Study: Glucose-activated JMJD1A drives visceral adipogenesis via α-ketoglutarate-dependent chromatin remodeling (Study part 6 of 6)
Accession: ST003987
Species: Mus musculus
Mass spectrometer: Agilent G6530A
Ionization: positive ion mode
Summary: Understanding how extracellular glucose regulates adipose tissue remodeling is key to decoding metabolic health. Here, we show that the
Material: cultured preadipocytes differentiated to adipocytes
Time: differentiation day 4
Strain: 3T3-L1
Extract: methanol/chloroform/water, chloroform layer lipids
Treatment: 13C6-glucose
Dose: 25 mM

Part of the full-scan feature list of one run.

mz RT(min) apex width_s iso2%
606.547 12.10 2.5e2 22 -
548.538 12.11 1.0e3 9 -
115.074 12.11 3.2e2 5 -
127.081 12.11 2.6e2 16 -
786.608 12.12 5.7e2 5 -
281.211 12.12 3.0e2 15 -
561.484 12.15 5.0e2 7 -
142.122 12.15 4.1e2 19 -
773.647 12.16 1.0e3 15 -
426.367 12.16 4.4e2 54 -
734.565 12.16 3.2e2 40 -
105.064 12.16 2.5e2 9 -
529.491 12.17 3.3e2 9 -
419.310 12.17 2.6e2 15 -
924.011 12.18 3.0e2 17 -
114.108 12.18 3.0e2 9 -
282.280 12.18 3.0e2 15 -
168.036 12.18 2.8e2 31 -
174.125 12.19 4.4e2 5 -
111.091 12.19 4.0e2 17 -
107.070 12.19 3.3e2 50 -
115.078 12.19 2.6e2 2 -
812.658 12.20 5.6e2 7 -
297.244 12.20 2.9e2 11 -
111.117 12.20 2.7e2 13 -
526.481 12.21 5.3e2 9 -
854.059 12.21 3.2e2 73 -
527.481 12.22 3.4e2 9 -
404.235 12.22 2.7e2 9 -
774.593 12.22 2.6e2 6 -
269.212 12.23 4.9e2 11 -
188.129 12.23 3.3e2 14 -
716.555 12.25 1.0e3 13 -
387.276 12.25 6.3e2 19 -
740.557 12.25 5.9e2 11 -
280.160 12.25 4.7e2 15 -
393.291 12.25 3.8e2 23 -
396.352 12.25 3.7e2 36 -
311.315 12.25 3.1e2 13 -
601.519 12.25 3.1e2 9 -
